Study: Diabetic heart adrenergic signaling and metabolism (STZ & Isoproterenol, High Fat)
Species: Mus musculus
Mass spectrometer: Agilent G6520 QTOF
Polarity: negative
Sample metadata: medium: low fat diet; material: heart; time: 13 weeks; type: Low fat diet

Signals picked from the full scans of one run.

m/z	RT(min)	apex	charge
232.907	13.10	7.4e2	-
110.891	13.13	2.2e3	-
222.874	13.13	8.0e2	-
154.933	13.20	2.1e3	-
249.015	13.22	8.4e2	-
241.082	13.25	8.9e2	-
238.851	13.25	8.4e2	-
117.009	13.25	7.3e2	-
60.988	13.27	1.2e3	-
274.036	13.30	1.1e3	-
433.279	13.30	1.0e3	-
327.217	13.30	8.5e2	-
283.052	13.30	8.0e2	-
273.023	13.32	2.5e3	-
442.114	13.32	1.1e3	-
260.102	13.32	8.0e2	-
256.222	13.33	1.1e3	-
232.907	13.33	8.2e2	-
156.903	13.35	9.6e2	-
325.014	13.35	9.2e2	-
116.027	13.35	8.4e2	-
247.029	13.37	1.2e3	-
154.927	13.38	2.5e3	-
248.963	13.38	1.1e3	-
405.137	13.40	8.2e2	-
345.071	13.43	1.2e3	-
188.892	13.43	9.2e2	-
546.238	13.43	8.7e2	-
489.250	13.46	7.8e2	-
248.960	13.50	9.3e2	-
137.026	13.50	8.8e2	-
325.019	13.51	1.0e3	-
253.202	13.53	9.0e2	-
274.039	13.53	8.2e2	-
871.546	13.55	9.3e2	-
284.251	13.55	8.0e2	-
274.036	13.58	1.0e3	-
345.075	13.58	9.2e2	-
72.964	13.58	9.2e2	-
258.906	13.58	7.9e2	-
821.543	13.58	7.4e2	-
489.261	13.60	8.5e2	-
197.795	13.61	7.8e2	-
470.234	13.65	1.2e3	1
249.020	13.71	1.1e3	-
124.002	13.73	2.1e3	-
280.220	13.73	9.8e2	-
443.110	13.75	1.3e3	-
794.518	13.75	1.2e3	-
442.116	13.75	1.1e3	-
247.028	13.76	1.6e3	-
333.043	13.78	2.5e3	-
248.958	13.78	8.7e2	-
280.222	13.80	1.2e3	-
156.901	13.81	7.8e2	-
461.251	13.83	9.5e2	-
232.910	13.86	1.2e3	-
447.247	13.88	7.9e2	-
407.259	13.90	8.5e2	-
837.358	13.91	1.1e3	-
227.933	13.93	2.1e3	-
171.975	13.93	1.5e3	-
225.939	13.93	1.4e3	-
245.902	13.93	1.0e3	-
189.977	13.95	2.5e3	-
447.171	13.95	2.0e3	-
243.905	13.95	1.7e3	-
291.910	13.95	9.9e2	-
211.957	13.95	8.5e2	-
307.886	13.95	7.4e2	-
88.033	13.96	2.7e3	-
324.994	13.96	2.0e3	-
362.945	13.96	2.0e3	-
209.966	13.96	1.8e3	-
346.970	13.96	1.2e3	-
275.936	13.96	9.1e2	-
305.006	13.96	7.6e2	-
71.008	13.98	2.6e3	-
191.974	13.98	8.5e2	-
323.030	14.01	1.4e3	-
376.962	14.03	2.8e3	-
205.989	14.05	1.7e3	-
136.883	14.05	9.0e2	-
406.947	14.08	3.5e3	1
241.947	14.08	3.3e3	1
219.965	14.08	2.6e3	-
354.019	14.08	1.5e3	-
560.001	14.08	1.2e3	-
575.974	14.08	1.1e3	-
359.027	14.08	1.0e3	-
337.046	14.09	3.0e3	-
257.919	14.09	2.4e3	-
221.962	14.09	9.9e2	-
979.598	14.09	8.6e2	-
375.000	14.11	3.8e3	-
223.981	14.11	2.6e3	-
225.974	14.11	1.9e3	-
265.989	14.11	1.4e3	-
259.917	14.11	1.4e3	-
239.954	14.13	2.3e3	-
305.925	14.13	1.2e3	-
321.896	14.13	8.5e2	-
208.008	14.13	8.3e2	-
289.951	14.16	1.2e3	-
72.964	14.18	7.9e2	-
256.219	14.19	1.1e3	-
211.068	14.21	8.8e2	-
249.017	14.24	9.5e2	-
154.930	14.26	3.0e3	-
325.014	14.28	1.3e3	-
443.112	14.28	1.1e3	-
60.988	14.28	9.8e2	-
160.051	14.29	1.8e3	-
197.795	14.29	7.5e2	-
517.262	14.31	8.2e2	-
138.932	14.33	3.5e3	-
220.874	14.33	3.3e3	-
174.049	14.33	7.4e2	-
525.038	14.39	1.0e3	-
428.007	14.41	3.2e3	1
248.961	14.41	9.4e2	-
764.492	14.41	8.2e2	-
487.080	14.43	1.9e3	-
236.848	14.43	1.7e3	-
116.953	14.43	1.4e3	-
523.055	14.43	1.0e3	-
540.032	14.43	9.8e2	-
515.262	14.43	9.2e2	-
204.901	14.44	1.9e3	-
345.073	14.44	1.5e3	-
116.956	14.44	1.2e3	-
472.229	14.46	7.7e2	-
519.089	14.48	7.7e2	-
249.019	14.49	9.4e2	-
764.485	14.49	7.6e2	-
258.907	14.51	9.9e2	-
441.113	14.53	2.3e3	-
381.073	14.54	9.6e2	-
693.944	14.56	8.8e2	-
582.168	14.58	1.7e3	1
286.895	14.66	1.0e3	-
247.028	14.69	1.7e3	-
248.959	14.71	9.5e2	-
442.115	14.72	8.6e2	-
489.254	14.74	1.1e3	-
364.101	14.76	8.5e2	-
515.261	14.79	9.3e2	-
447.251	14.79	7.8e2	-
174.944	14.81	7.6e2	-
249.022	14.84	1.2e3	-
463.254	14.84	7.9e2	-
194.900	14.86	9.4e2	-
470.236	14.87	1.4e3	-
116.949	14.87	9.4e2	-
274.038	14.91	1.3e3	-
162.829	14.91	7.8e2	-
234.907	14.92	8.8e2	-
306.058	14.94	8.6e2	-
327.009	14.94	8.3e2	-
399.016	14.94	7.9e2	-
288.894	14.96	9.5e2	-
245.073	14.99	1.5e3	-
116.952	14.99	1.1e3	-
503.252	15.01	8.4e2	-
463.249	15.01	7.9e2	-
247.027	15.06	1.8e3	-
239.021	15.07	3.4e3	-
122.959	15.07	1.7e3	-
327.005	15.07	9.0e2	-
197.796	15.07	7.9e2	-
233.911	15.07	7.5e2	-
123.998	15.09	2.4e3	-
236.851	15.09	7.7e2	-
489.258	15.12	1.2e3	-
488.262	15.14	7.8e2	-
449.271	15.19	8.3e2	-
325.011	15.24	1.6e3	-
198.943	15.24	1.2e3	-
194.898	15.26	1.2e3	-
488.255	15.29	8.4e2	-
581.342	15.29	7.7e2	-
447.249	15.34	1.2e3	-
938.965	15.34	9.1e2	-
271.089	15.34	9.0e2	-
248.959	15.34	8.2e2	-
174.944	15.35	1.0e3	-
467.016	15.39	1.1e3	-
503.248	15.39	8.9e2	-
311.081	15.39	7.9e2	-
513.273	15.40	8.8e2	-
482.988	15.40	8.3e2	-
387.101	15.44	1.0e3	-
515.270	15.45	8.0e2	-
503.258	15.47	7.6e2	-
282.237	15.49	8.6e2	-
443.112	15.49	8.3e2	-
463.253	15.52	7.6e2	-
473.257	15.52	7.6e2	-
247.028	15.57	2.0e3	-
515.263	15.62	8.9e2	-
